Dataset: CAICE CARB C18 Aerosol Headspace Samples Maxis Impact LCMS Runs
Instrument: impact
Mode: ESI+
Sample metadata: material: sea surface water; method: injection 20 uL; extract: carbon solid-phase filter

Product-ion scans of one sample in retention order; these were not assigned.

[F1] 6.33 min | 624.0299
186.9698 | 1,
269.9397 | 1,
331.9575 | 2,
351.9591 | 1,
353.9553 | 2,
373.9662 | 2,
393.9731 | 4,
413.9788 | 2,
415.9756 | 2,
455.9908 | 2,
457.9805 | 1,
475.9896 | 3,
477.9892 | 5,
540.0050 | 13,
541.0036 | 2,
558.0151 | 4,
622.0287 | 100,
624.0323 | 4

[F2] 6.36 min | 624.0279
289.9420 | 2,
290.9283 | 2,
311.9497 | 1,
331.9521 | 2,
351.9566 | 2,
353.9554 | 2,
393.9722 | 5,
413.9814 | 3,
415.9707 | 3,
455.9874 | 5,
457.9881 | 2,
475.9932 | 4,
477.9891 | 5,
540.0047 | 18,
541.0060 | 3,
558.0171 | 6,
622.0295 | 100,
624.0299 | 3

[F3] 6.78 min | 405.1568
104.9919 | 30,
111.0952 | 10,
119.0855 | 11,
123.0766 | 11,
135.1160 | 10,
147.1182 | 11,
172.1035 | 12,
185.1534 | 16,
226.1846 | 16,
256.9357 | 10,
256.9708 | 11,
265.0276 | 14,
292.9926 | 10,
308.1882 | 10,
321.0758 | 12,
323.1590 | 100,
324.1681 | 14,
353.1332 | 11

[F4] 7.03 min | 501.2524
104.9979 | 9,
105.0978 | 8,
186.9950 | 10,
189.0618 | 8,
209.9256 | 9,
211.9906 | 8,
223.0639 | 15,
240.9954 | 10,
254.9821 | 12,
256.9737 | 8,
281.1403 | 8,
288.9322 | 8,
309.9603 | 10,
357.9772 | 11,
376.9045 | 8,
383.1805 | 9,
404.9442 | 8,
501.2565 | 100

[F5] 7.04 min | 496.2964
104.9887 | 9,
121.0662 | 9,
141.0658 | 33,
145.1039 | 9,
159.0794 | 28,
160.0785 | 10,
163.1156 | 9,
165.1167 | 9,
177.0882 | 10,
201.0878 | 100,
203.0879 | 9,
205.1193 | 9,
259.1758 | 9,
262.9774 | 9,
274.9764 | 9,
307.1410 | 21,
381.7885 | 10,
439.2045 | 10

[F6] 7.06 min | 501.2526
104.9911 | 15,
105.9947 | 13,
125.0948 | 13,
126.9697 | 14,
172.9848 | 17,
174.1417 | 20,
181.0499 | 14,
186.9934 | 32,
254.9791 | 14,
255.9771 | 14,
256.9739 | 17,
262.9887 | 25,
269.0060 | 19,
287.9901 | 16,
291.0081 | 16,
294.9495 | 19,
350.8499 | 15,
501.2580 | 100

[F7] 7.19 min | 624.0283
125.9918 | 2,
186.9614 | 1,
289.9429 | 2,
329.9528 | 2,
331.9516 | 2,
351.9626 | 3,
373.9695 | 1,
393.9702 | 4,
413.9795 | 2,
415.9710 | 2,
455.9899 | 2,
457.9838 | 1,
475.9876 | 4,
477.9879 | 7,
540.0027 | 13,
558.0187 | 4,
602.0328 | 2,
622.0278 | 100

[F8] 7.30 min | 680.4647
184.1780 | 14,
214.9688 | 14,
248.9568 | 12,
439.2049 | 31,
440.2108 | 17,
479.0291 | 14,
495.2684 | 100,
496.2707 | 41,
551.3290 | 100,
552.3300 | 25,
607.3934 | 64,
608.3920 | 50,
609.3945 | 20,
663.4533 | 57,
664.4672 | 14,
665.4498 | 15,
666.4682 | 12,
673.8123 | 13

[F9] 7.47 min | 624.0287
274.9358 | 2,
331.9610 | 2,
332.9670 | 2,
351.9645 | 3,
352.9442 | 2,
373.9620 | 2,
393.9725 | 4,
413.9786 | 2,
415.9716 | 3,
455.9871 | 3,
475.9881 | 3,
477.9889 | 4,
538.0067 | 1,
540.0088 | 11,
541.0046 | 2,
558.0145 | 3,
622.0298 | 100,
624.0362 | 2

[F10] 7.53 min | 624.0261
254.9274 | 2,
331.9568 | 2,
350.9546 | 1,
351.9611 | 2,
371.9735 | 2,
393.9694 | 4,
394.9618 | 1,
395.9641 | 2,
413.9797 | 3,
415.9739 | 2,
416.9492 | 3,
455.9864 | 2,
475.9960 | 3,
477.9883 | 4,
540.0069 | 12,
541.0135 | 3,
558.0176 | 6,
622.0296 | 100

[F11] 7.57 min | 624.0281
228.9935 | 1,
248.9853 | 2,
349.9655 | 1,
351.9679 | 1,
393.9733 | 2,
413.9764 | 2,
415.9740 | 2,
455.9879 | 4,
457.9861 | 2,
475.9934 | 3,
477.9901 | 6,
540.0056 | 11,
541.0122 | 2,
542.0078 | 2,
558.0153 | 5,
559.0132 | 2,
622.0291 | 100,
624.0372 | 3

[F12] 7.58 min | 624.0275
291.9434 | 2,
331.9473 | 2,
351.9643 | 2,
373.9640 | 1,
393.9695 | 2,
395.9729 | 2,
413.9791 | 1,
415.9691 | 4,
455.9926 | 4,
475.9871 | 6,
477.9890 | 7,
493.9993 | 2,
540.0100 | 12,
541.0088 | 2,
558.0135 | 4,
602.0185 | 1,
622.0291 | 100,
624.0306 | 2

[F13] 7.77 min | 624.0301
186.9928 | 3,
248.9756 | 2,
290.9308 | 3,
292.9203 | 2,
351.9611 | 2,
371.9764 | 2,
393.9694 | 5,
413.9764 | 3,
415.9760 | 4,
455.9896 | 3,
475.9909 | 5,
476.9851 | 2,
477.9917 | 5,
540.0020 | 10,
541.0055 | 4,
558.0159 | 7,
622.0294 | 100,
624.0367 | 4

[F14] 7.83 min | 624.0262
245.9341 | 2,
247.9351 | 2,
269.9378 | 2,
290.9349 | 2,
291.9357 | 2,
331.9554 | 2,
351.9649 | 2,
393.9753 | 3,
413.9795 | 4,
415.9708 | 2,
455.9872 | 3,
475.9910 | 5,
477.9904 | 7,
540.0048 | 12,
541.0117 | 2,
558.0140 | 7,
622.0295 | 100,
624.0350 | 2

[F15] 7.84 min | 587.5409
104.9890 | 11,
175.0325 | 10,
177.1091 | 12,
201.1684 | 10,
262.9824 | 12,
280.9207 | 11,
283.9115 | 11,
286.9384 | 10,
300.8977 | 10,
316.0257 | 11,
342.8712 | 11,
344.9899 | 18,
380.9462 | 11,
424.8961 | 15,
428.6713 | 13,
455.9942 | 12,
581.3824 | 10,
587.5401 | 100

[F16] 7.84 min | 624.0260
269.9384 | 3,
289.0002 | 2,
289.9458 | 3,
291.9475 | 2,
351.9554 | 2,
393.9712 | 3,
413.9831 | 3,
415.9744 | 5,
455.9890 | 5,
457.9699 | 2,
475.9949 | 2,
477.9930 | 5,
478.9799 | 2,
540.0049 | 12,
541.0102 | 3,
558.0134 | 5,
622.0279 | 100,
624.0305 | 3

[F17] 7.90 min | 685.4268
104.9888 | 8,
128.9538 | 8,
135.1091 | 10,
169.1961 | 8,
264.9694 | 9,
280.9007 | 8,
388.9793 | 8,
420.9539 | 9,
439.1959 | 8,
440.2033 | 13,
496.2679 | 13,
497.3006 | 10,
553.3340 | 16,
566.9028 | 9,
609.3989 | 9,
610.3932 | 8,
665.4689 | 10,
685.4314 | 100

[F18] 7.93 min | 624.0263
267.9446 | 2,
289.9425 | 3,
291.9415 | 2,
331.9585 | 2,
351.9642 | 2,
393.9748 | 2,
413.9847 | 2,
415.9748 | 2,
455.9874 | 3,
475.9960 | 3,
477.0031 | 2,
477.9868 | 6,
478.9795 | 2,
540.0037 | 14,
541.0027 | 2,
558.0137 | 6,
622.0282 | 100,
624.0278 | 4

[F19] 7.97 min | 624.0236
186.9980 | 2,
228.9846 | 3,
268.9259 | 2,
269.9365 | 2,
290.9290 | 2,
292.9123 | 2,
331.9589 | 4,
393.9689 | 4,
395.9627 | 3,
413.9726 | 4,
414.9738 | 2,
455.9897 | 2,
475.9930 | 6,
477.9872 | 4,
540.0074 | 14,
558.0183 | 6,
622.0278 | 100,
622.3601 | 2

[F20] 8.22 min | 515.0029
104.9910 | 23,
186.8864 | 9,
186.9964 | 100,
187.0277 | 9,
187.9998 | 9,
196.0929 | 8,
199.1286 | 11,
207.1833 | 12,
230.9193 | 9,
245.9569 | 9,
252.1799 | 9,
262.9758 | 9,
269.0016 | 11,
286.9315 | 11,
293.9906 | 10,
349.3430 | 12,
350.2914 | 11,
416.7822 | 9

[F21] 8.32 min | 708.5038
146.9735 | 14,
187.0010 | 21,
228.9854 | 19,
244.9585 | 16,
439.2044 | 36,
440.2002 | 29,
495.2658 | 48,
496.2659 | 20,
551.3290 | 84,
552.3289 | 30,
591.5526 | 14,
600.9091 | 14,
607.3874 | 100,
608.3882 | 50,
609.4006 | 15,
663.4542 | 74,
664.4639 | 37,
665.4617 | 15

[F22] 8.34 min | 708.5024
140.9753 | 9,
186.9941 | 14,
380.9616 | 9,
439.2008 | 24,
477.8391 | 9,
479.0728 | 9,
495.2682 | 85,
496.2599 | 22,
551.3287 | 100,
552.3357 | 40,
553.3347 | 9,
607.3886 | 94,
608.3918 | 22,
609.3900 | 13,
663.4528 | 67,
664.4572 | 19,
665.4609 | 11,
708.5065 | 15

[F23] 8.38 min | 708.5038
124.0891 | 12,
186.9952 | 16,
383.1367 | 11,
383.1631 | 11,
392.9881 | 11,
439.1990 | 21,
495.2672 | 47,
496.2637 | 46,
497.2804 | 14,
511.1202 | 10,
551.3309 | 100,
552.3345 | 30,
607.3911 | 83,
608.3925 | 33,
609.3817 | 14,
663.4532 | 75,
664.4630 | 34,
665.4602 | 11

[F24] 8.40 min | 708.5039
228.9885 | 23,
344.9087 | 14,
383.1383 | 16,
392.9890 | 17,
439.2077 | 14,
495.2669 | 99,
496.2692 | 37,
496.4368 | 14,
551.3284 | 88,
552.3302 | 53,
553.8593 | 15,
607.3922 | 86,
608.3989 | 54,
609.3932 | 17,
636.5083 | 15,
663.4514 | 100,
664.4589 | 38,
665.4615 | 17

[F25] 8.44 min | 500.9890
104.9953 | 34,
128.9571 | 13,
175.1247 | 13,
184.8893 | 14,
186.9969 | 100,
211.9998 | 13,
236.9965 | 15,
254.9830 | 21,
255.9711 | 28,
262.9859 | 13,
268.9985 | 22,
270.0105 | 13,
290.9440 | 16,
303.2030 | 13,
333.8607 | 13,
337.9790 | 13,
441.3582 | 13,
483.4224 | 15

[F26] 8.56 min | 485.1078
150.0466 | 13,
213.0117 | 13,
223.0656 | 13,
224.0647 | 13,
225.0477 | 18,
227.0410 | 16,
228.0491 | 13,
268.9980 | 24,
273.1271 | 13,
283.0478 | 17,
284.0564 | 22,
299.0634 | 21,
300.0703 | 20,
303.0613 | 18,
340.3274 | 20,
357.0818 | 27,
388.8388 | 13,
485.1135 | 100

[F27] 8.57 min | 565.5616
105.0023 | 13,
133.1035 | 13,
146.1024 | 13,
254.9806 | 28,
281.3024 | 21,
282.2860 | 56,
283.2896 | 15,
285.0407 | 18,
299.3091 | 54,
310.3118 | 100,
311.3177 | 22,
327.2991 | 12,
327.3448 | 21,
328.3566 | 14,
422.7681 | 12,
485.1166 | 28,
486.1209 | 21,
562.8865 | 16

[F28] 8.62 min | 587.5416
104.9913 | 59,
129.9880 | 29,
130.9875 | 33,
186.9973 | 30,
244.9493 | 36,
254.9796 | 31,
262.8957 | 31,
268.9888 | 35,
269.0117 | 29,
284.8139 | 32,
313.8769 | 34,
344.9865 | 100,
354.9784 | 33,
357.1559 | 57,
379.7793 | 31,
420.9830 | 32,
461.3394 | 32,
508.4001 | 30

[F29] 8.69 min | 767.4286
103.1298 | 14,
104.9981 | 15,
186.9940 | 19,
253.9676 | 14,
268.8974 | 13,
269.0028 | 25,
357.1383 | 19,
440.1350 | 13,
467.2090 | 13,
497.9801 | 14,
505.0204 | 16,
519.0544 | 13,
608.2976 | 15,
685.4299 | 100,
686.4376 | 24,
686.4465 | 55,
765.0319 | 14,
765.5804 | 15

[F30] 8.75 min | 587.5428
128.9560 | 6,
187.0032 | 7,
197.0101 | 7,
262.1831 | 7,
262.9901 | 18,
269.0111 | 6,
278.9309 | 7,
279.9780 | 6,
298.8623 | 9,
342.7955 | 7,
344.9848 | 18,
357.1400 | 23,
369.8846 | 8,
404.1245 | 6,
426.8777 | 7,
452.8316 | 8,
547.9160 | 7,
587.5466 | 100

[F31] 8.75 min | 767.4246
88.1135 | 10,
107.9692 | 12,
129.9923 | 11,
148.9472 | 10,
236.0053 | 13,
244.9652 | 11,
253.9830 | 11,
266.8952 | 17,
355.1050 | 11,
357.1407 | 12,
387.1535 | 10,
439.1512 | 17,
464.7487 | 14,
518.9584 | 12,
538.1309 | 12,
685.4365 | 100,
686.4265 | 49,
687.4274 | 12

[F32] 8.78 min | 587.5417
104.9914 | 5,
169.0237 | 6,
172.9840 | 5,
186.9925 | 6,
205.0624 | 6,
260.9197 | 6,
262.9863 | 8,
269.0116 | 9,
284.8574 | 6,
292.9589 | 5,
332.8624 | 5,
344.9846 | 5,
378.3235 | 5,
519.3037 | 5,
524.3822 | 5,
545.9047 | 5,
586.0334 | 5,
587.5445 | 100

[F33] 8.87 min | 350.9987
104.9614 | 10,
104.9929 | 100,
184.8871 | 38,
184.9772 | 16,
186.9002 | 11,
186.9969 | 49,
187.0307 | 9,
193.1996 | 13,
199.0812 | 11,
199.1149 | 12,
225.8829 | 10,
228.2020 | 12,
267.1362 | 14,
269.0050 | 23,
269.1061 | 13,
333.2760 | 9,
335.1409 | 17,
349.2135 | 10

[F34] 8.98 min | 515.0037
104.9920 | 87,
105.9980 | 9,
119.0575 | 8,
128.9541 | 8,
170.9086 | 9,
172.9763 | 9,
184.8923 | 29,
184.9752 | 8,
185.8932 | 16,
186.9962 | 100,
188.9996 | 8,
211.9884 | 9,
269.0002 | 40,
269.3087 | 9,
285.9461 | 10,
353.1299 | 10,
357.1549 | 9,
492.3214 | 8

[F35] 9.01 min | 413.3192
104.9921 | 54,
144.9294 | 50,
151.1495 | 55,
157.8225 | 62,
162.0498 | 39,
165.0710 | 45,
169.0238 | 44,
177.0088 | 45,
184.8894 | 62,
186.9982 | 51,
262.9790 | 47,
263.0054 | 59,
269.0345 | 39,
310.3118 | 46,
321.3829 | 67,
333.1746 | 43,
369.1245 | 100,
369.2126 | 40

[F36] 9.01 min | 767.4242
104.9892 | 12,
177.1146 | 11,
190.9284 | 9,
262.9807 | 9,
269.0070 | 16,
306.9647 | 10,
372.9935 | 9,
403.0109 | 11,
416.9373 | 10,
523.2947 | 13,
576.1973 | 9,
630.0088 | 9,
685.4352 | 100,
686.4373 | 49,
687.4310 | 16,
688.4183 | 15,
717.0389 | 9,
737.4643 | 9

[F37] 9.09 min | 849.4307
104.9963 | 15,
115.1350 | 12,
173.1571 | 10,
188.1561 | 12,
189.1092 | 19,
189.1434 | 10,
192.1209 | 12,
228.9909 | 13,
269.0013 | 25,
283.2695 | 10,
348.8911 | 12,
368.8352 | 10,
683.9386 | 10,
685.4374 | 100,
686.4388 | 43,
686.8174 | 10,
687.4475 | 11,
712.5797 | 11

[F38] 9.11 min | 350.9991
53.0545 | 14,
104.8780 | 11,
104.9932 | 100,
105.9975 | 10,
144.0951 | 11,
154.0704 | 11,
163.8954 | 10,
184.8905 | 21,
185.9013 | 14,
186.9971 | 77,
187.0311 | 13,
188.0139 | 11,
268.9977 | 11,
269.0412 | 10,
269.1814 | 11,
282.1754 | 11,
314.9243 | 10,
348.2669 | 13

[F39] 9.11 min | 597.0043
104.9924 | 38,
184.8898 | 13,
184.9752 | 11,
186.9963 | 100,
187.9948 | 10,
266.8939 | 18,
267.8965 | 16,
268.9987 | 54,
270.0007 | 13,
271.0050 | 10,
282.8609 | 10,
293.9914 | 10,
299.3376 | 10,
304.9579 | 14,
327.3324 | 10,
328.8803 | 11,
362.3824 | 11,
371.3250 | 10

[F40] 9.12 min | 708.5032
186.9970 | 4,
228.9830 | 4,
269.0017 | 5,
383.1438 | 5,
439.2086 | 23,
440.2131 | 4,
495.2659 | 88,
496.2695 | 26,
497.2751 | 7,
551.3296 | 100,
552.3336 | 36,
553.3322 | 6,
607.3918 | 86,
608.3983 | 32,
609.3973 | 14,
663.4564 | 72,
664.4567 | 34,
665.4559 | 7

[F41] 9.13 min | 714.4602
159.0783 | 67,
186.9976 | 17,
219.1685 | 25,
253.9869 | 11,
271.9683 | 12,
307.1310 | 56,
308.1328 | 12,
325.1389 | 33,
363.1963 | 37,
440.2041 | 12,
455.1872 | 16,
473.1964 | 100,
474.1997 | 35,
529.2556 | 17,
531.2690 | 12,
636.9609 | 12,
665.4542 | 15,
666.4669 | 13

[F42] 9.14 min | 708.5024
184.8943 | 3,
228.9858 | 6,
383.1382 | 5,
384.1388 | 4,
439.2043 | 21,
440.2077 | 6,
495.2667 | 87,
496.2732 | 33,
497.2694 | 8,
551.3304 | 100,
552.3330 | 38,
553.3333 | 11,
607.3907 | 76,
608.3970 | 47,
609.4009 | 13,
663.4570 | 68,
664.4584 | 39,
665.4621 | 8

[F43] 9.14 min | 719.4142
116.0693 | 10,
129.9973 | 9,
182.9149 | 9,
186.9916 | 12,
228.9870 | 50,
254.9822 | 15,
269.0041 | 8,
307.1270 | 8,
308.1753 | 9,
308.8770 | 9,
392.9961 | 8,
441.2401 | 9,
472.9830 | 9,
476.2104 | 8,
586.9254 | 8,
639.1666 | 8,
717.4371 | 8,
719.4227 | 100

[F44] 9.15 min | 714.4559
159.0758 | 49,
283.2678 | 24,
304.9672 | 24,
307.1276 | 62,
308.8787 | 18,
325.1352 | 20,
363.1913 | 22,
455.1847 | 25,
473.1885 | 100,
474.1952 | 19,
475.2069 | 22,
496.2787 | 21,
497.2737 | 22,
553.3373 | 21,
554.3358 | 22,
586.3190 | 18,
609.3850 | 23,
610.3902 | 17

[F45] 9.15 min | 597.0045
104.9929 | 42,
128.9565 | 18,
184.8921 | 24,
184.9862 | 19,
186.9967 | 77,
254.9978 | 17,
266.9020 | 26,
269.0019 | 100,
269.7399 | 17,
270.0070 | 28,
281.2949 | 17,
282.3024 | 17,
291.8951 | 14,
315.2953 | 14,
339.1653 | 15,
348.9024 | 22,
388.0946 | 15,
416.9461 | 18

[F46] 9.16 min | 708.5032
228.9832 | 4,
383.1424 | 4,
384.1452 | 3,
392.9966 | 3,
439.2083 | 22,
440.2054 | 5,
495.2681 | 100,
496.2701 | 29,
497.2747 | 9,
551.3307 | 99,
552.3329 | 38,
553.3402 | 11,
607.3920 | 78,
608.3956 | 39,
609.4077 | 9,
663.4546 | 71,
664.4589 | 43,
665.4623 | 11

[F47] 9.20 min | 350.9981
60.9072 | 8,
70.9786 | 6,
102.9519 | 6,
104.9909 | 100,
113.0448 | 5,
145.1018 | 6,
174.9617 | 7,
184.8875 | 18,
185.8913 | 8,
186.8704 | 5,
186.9979 | 67,
187.0281 | 7,
196.1769 | 6,
207.8712 | 6,
269.0052 | 28,
286.9018 | 6,
289.1798 | 10,
338.1841 | 6

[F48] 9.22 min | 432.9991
104.9921 | 100,
105.9973 | 11,
106.9964 | 11,
128.9538 | 10,
129.9904 | 11,
149.0131 | 9,
184.8892 | 41,
186.8814 | 14,
186.9961 | 92,
191.0499 | 11,
201.0531 | 10,
224.8890 | 10,
225.9160 | 11,
266.8958 | 10,
268.9999 | 32,
276.0961 | 11,
324.2197 | 10,
431.1747 | 10

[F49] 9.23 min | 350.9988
104.9922 | 100,
105.9950 | 7,
113.0596 | 9,
141.0110 | 6,
161.0187 | 10,
165.7924 | 8,
184.8888 | 34,
184.9887 | 8,
185.0131 | 7,
185.8923 | 14,
186.8841 | 7,
186.9966 | 55,
188.0139 | 7,
188.0876 | 7,
202.9070 | 10,
265.1479 | 6,
269.0028 | 13,
294.0084 | 6

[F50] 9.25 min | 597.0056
104.9893 | 31,
125.1304 | 12,
129.9926 | 13,
184.8890 | 44,
186.9973 | 100,
188.0028 | 16,
195.1199 | 15,
226.8854 | 12,
266.8944 | 41,
269.0002 | 75,
283.3192 | 13,
294.0015 | 13,
340.3597 | 15,
348.8977 | 19,
353.0330 | 12,
517.3709 | 12,
594.3428 | 12,
595.3867 | 16

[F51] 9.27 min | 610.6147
147.0678 | 18,
211.9891 | 17,
281.2545 | 18,
281.2954 | 21,
282.2795 | 100,
283.2546 | 16,
299.0590 | 18,
299.3097 | 46,
300.3058 | 24,
309.3316 | 20,
310.3112 | 80,
310.3744 | 17,
311.3156 | 16,
327.3381 | 37,
328.3347 | 16,
356.0742 | 30,
416.0526 | 17,
565.5702 | 38

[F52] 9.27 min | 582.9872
104.9939 | 26,
172.9857 | 32,
184.8907 | 59,
186.9706 | 30,
187.0002 | 83,
226.8692 | 31,
244.9480 | 44,
254.9884 | 43,
268.9995 | 83,
282.2812 | 100,
283.2690 | 46,
284.2638 | 37,
297.2872 | 28,
299.2997 | 34,
432.7451 | 27,
492.8949 | 28,
541.3504 | 24,
541.8704 | 35

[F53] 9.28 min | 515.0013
70.8949 | 9,
104.9920 | 60,
138.8493 | 10,
182.8967 | 9,
184.8900 | 32,
185.8860 | 10,
186.9959 | 100,
199.0954 | 8,
206.9346 | 9,
266.8842 | 25,
266.9070 | 9,
267.9008 | 8,
269.0026 | 60,
269.9990 | 9,
271.0606 | 9,
282.9713 | 8,
301.2087 | 9,
351.8720 | 9

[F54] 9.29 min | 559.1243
99.9718 | 13,
186.9983 | 19,
223.0614 | 21,
224.0630 | 19,
225.0659 | 31,
228.9799 | 32,
269.0012 | 20,
281.0583 | 27,
282.0504 | 19,
287.0219 | 15,
297.8395 | 13,
301.0483 | 15,
357.0695 | 55,
358.0650 | 42,
359.0730 | 24,
371.1076 | 13,
373.1020 | 19,
559.1301 | 100

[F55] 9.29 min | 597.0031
104.9917 | 36,
144.9151 | 13,
151.9673 | 13,
184.8920 | 13,
186.9980 | 100,
190.0648 | 15,
254.9861 | 17,
255.2434 | 15,
266.8967 | 31,
268.9980 | 97,
269.9943 | 15,
282.2760 | 19,
284.8812 | 13,
310.3038 | 16,
311.3062 | 16,
346.7915 | 13,
433.0142 | 17,
513.3804 | 13

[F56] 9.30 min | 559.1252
207.0325 | 20,
223.0658 | 33,
224.0685 | 16,
225.0596 | 20,
226.0690 | 12,
227.0427 | 17,
228.9853 | 32,
269.0004 | 18,
281.0531 | 11,
283.0502 | 21,
287.0057 | 12,
299.0610 | 19,
300.0619 | 12,
344.0158 | 11,
355.0717 | 23,
356.0623 | 12,
357.0684 | 40,
559.1333 | 100

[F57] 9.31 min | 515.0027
67.9128 | 14,
90.9492 | 13,
104.9915 | 40,
129.9903 | 14,
134.0872 | 14,
163.0715 | 15,
184.8884 | 25,
186.9962 | 100,
188.0083 | 15,
243.1558 | 13,
266.8913 | 13,
269.0025 | 51,
386.7827 | 14,
459.3000 | 13,
481.3961 | 13,
485.3482 | 13,
498.5041 | 14,
512.4568 | 15

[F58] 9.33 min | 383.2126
104.9859 | 10,
121.0970 | 11,
184.8908 | 8,
220.0219 | 9,
287.2587 | 12,
296.1909 | 8,
301.1153 | 7,
301.2110 | 100,
302.1375 | 6,
302.2150 | 18,
303.2084 | 6,
304.6764 | 7,
322.1675 | 5,
340.0624 | 5,
340.3699 | 6,
369.1300 | 13,
370.1339 | 8,
381.4163 | 5

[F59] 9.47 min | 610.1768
184.8873 | 24,
186.9927 | 39,
214.9722 | 21,
221.0839 | 35,
239.0980 | 21,
281.0539 | 25,
282.2798 | 100,
283.2769 | 20,
285.0165 | 21,
286.0143 | 25,
299.3133 | 41,
300.3154 | 36,
309.3265 | 30,
310.3096 | 51,
355.0703 | 58,
357.0703 | 34,
400.9802 | 23,
566.5768 | 22

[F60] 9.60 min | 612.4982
221.0863 | 45,
228.9820 | 24,
239.0968 | 28,
266.9981 | 35,
281.2939 | 38,
282.2838 | 74,
283.2817 | 31,
285.0111 | 31,
300.0614 | 25,
309.3286 | 39,
310.3179 | 95,
311.3140 | 32,
327.3371 | 50,
355.0712 | 100,
356.0754 | 51,
357.0749 | 38,
358.0717 | 23,
565.5621 | 40

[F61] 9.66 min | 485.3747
104.9908 | 57,
151.9696 | 59,
172.9893 | 51,
174.1604 | 51,
184.8916 | 90,
186.9954 | 45,
228.1540 | 46,
282.2787 | 48,
309.8736 | 42,
318.9988 | 100,
320.9872 | 41,
323.1641 | 51,
346.7913 | 45,
360.3372 | 64,
376.2186 | 45,
407.2935 | 47,
429.3102 | 43,
483.5187 | 46

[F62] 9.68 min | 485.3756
124.9369 | 6,
129.9924 | 9,
156.1033 | 6,
156.1406 | 5,
184.8921 | 5,
186.0936 | 5,
186.9985 | 18,
226.8944 | 5,
236.9946 | 5,
293.9943 | 6,
318.9844 | 6,
320.2571 | 5,
320.9407 | 7,
402.3242 | 7,
402.7032 | 7,
416.2632 | 5,
483.4633 | 11,
485.3783 | 100

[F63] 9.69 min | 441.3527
115.1133 | 8,
153.0033 | 6,
184.8884 | 13,
184.9803 | 5,
186.8865 | 9,
208.1807 | 6,
252.8880 | 5,
257.0443 | 7,
299.0862 | 8,
314.1021 | 6,
338.1215 | 8,
357.1506 | 14,
359.0961 | 8,
359.1790 | 5,
384.2836 | 7,
438.9425 | 5,
439.3426 | 6,
441.3553 | 100

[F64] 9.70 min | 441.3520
104.9879 | 9,
129.9834 | 9,
133.0828 | 12,
135.1207 | 13,
151.9671 | 10,
184.1673 | 8,
185.1509 | 8,
190.9728 | 10,
223.1329 | 11,
249.2647 | 11,
319.1834 | 8,
338.0851 | 10,
383.0568 | 9,
387.3264 | 11,
413.3717 | 8,
439.0381 | 8,
439.3762 | 8,
441.3563 | 100

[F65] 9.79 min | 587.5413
95.0859 | 8,
104.9920 | 10,
116.0798 | 8,
184.8927 | 9,
185.0778 | 7,
185.9960 | 8,
200.1769 | 6,
241.1255 | 7,
262.0676 | 7,
271.0014 | 7,
317.8809 | 9,
356.1780 | 6,
371.2551 | 6,
425.1792 | 7,
468.0303 | 7,
492.4708 | 8,
564.4106 | 8,
587.5488 | 100

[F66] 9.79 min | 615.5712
76.9776 | 52,
186.9939 | 100,
187.9537 | 65,
228.9837 | 55,
281.0508 | 64,
283.2766 | 53,
300.0533 | 69,
301.0634 | 70,
303.0506 | 62,
310.8858 | 55,
348.9050 | 55,
355.0768 | 59,
358.0644 | 60,
390.9232 | 59,
488.5160 | 55,
540.3712 | 55,
597.5995 | 60,
613.5450 | 94

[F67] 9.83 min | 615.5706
129.1030 | 8,
133.0859 | 8,
134.0918 | 8,
174.1393 | 9,
177.1204 | 8,
184.8900 | 21,
222.0797 | 8,
227.2025 | 9,
228.9947 | 9,
267.8941 | 8,
297.2905 | 8,
358.0659 | 9,
531.3883 | 8,
533.2441 | 8,
559.4977 | 8,
574.4467 | 8,
575.4125 | 10,
615.5732 | 100

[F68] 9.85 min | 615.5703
89.0571 | 9,
175.1065 | 9,
177.1113 | 17,
205.0854 | 10,
222.8867 | 10,
227.2049 | 12,
286.9949 | 12,
298.3512 | 11,
309.3350 | 9,
311.3053 | 11,
357.0724 | 14,
371.1622 | 14,
472.3860 | 9,
529.8751 | 11,
535.1613 | 10,
612.7204 | 10,
614.0698 | 10,
615.5765 | 100

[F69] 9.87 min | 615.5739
131.9930 | 12,
133.0851 | 26,
155.0992 | 17,
166.0944 | 17,
186.9944 | 13,
210.1104 | 13,
221.1358 | 13,
227.2098 | 13,
286.0029 | 15,
287.1576 | 12,
311.3103 | 12,
371.1768 | 13,
388.9011 | 13,
388.9913 | 12,
421.2357 | 16,
595.1909 | 12,
612.4824 | 14,
615.5793 | 100

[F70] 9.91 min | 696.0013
117.0868 | 34,
138.8797 | 31,
173.1569 | 100,
174.1708 | 32,
175.1297 | 32,
231.2000 | 65,
233.1682 | 65,
246.9219 | 35,
257.2517 | 37,
272.1944 | 38,
366.3258 | 34,
368.9986 | 36,
369.2583 | 32,
433.0594 | 36,
488.3009 | 37,
495.2659 | 38,
649.3609 | 32,
663.4562 | 64

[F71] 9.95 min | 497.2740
123.0789 | 9,
178.1189 | 7,
186.9956 | 10,
201.0783 | 8,
254.9827 | 11,
268.9965 | 13,
283.2655 | 8,
286.2721 | 8,
358.1436 | 7,
364.1822 | 9,
386.1610 | 7,
426.2871 | 7,
430.9968 | 8,
441.2184 | 30,
442.2231 | 8,
443.2141 | 14,
494.5624 | 16,
497.2801 | 100

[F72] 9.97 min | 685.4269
133.0844 | 4,
187.0036 | 3,
221.1265 | 3,
425.1917 | 3,
496.2685 | 7,
497.2802 | 3,
515.6263 | 3,
519.2629 | 53,
520.2643 | 33,
521.2654 | 7,
609.3771 | 3,
609.3937 | 3,
664.4688 | 3,
665.4572 | 4,
682.4559 | 4,
683.4079 | 3,
683.4602 | 3,
685.4337 | 100

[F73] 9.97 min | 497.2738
177.1119 | 5,
184.8935 | 6,
235.0506 | 6,
239.1751 | 8,
243.2827 | 5,
246.9407 | 5,
302.1825 | 7,
308.1112 | 8,
337.2375 | 5,
357.2260 | 6,
365.1888 | 5,
385.2005 | 5,
413.3295 | 7,
441.2139 | 27,
442.2233 | 10,
494.5706 | 6,
495.5754 | 8,
497.2779 | 100

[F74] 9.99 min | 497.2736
104.9900 | 10,
137.1346 | 9,
155.1062 | 10,
177.0669 | 11,
184.8886 | 10,
186.9948 | 15,
205.1250 | 10,
252.0698 | 14,
285.2770 | 9,
364.1671 | 10,
365.1692 | 10,
365.1770 | 10,
396.7162 | 10,
413.2760 | 12,
441.2208 | 100,
441.2924 | 12,
442.2156 | 50,
494.5767 | 11
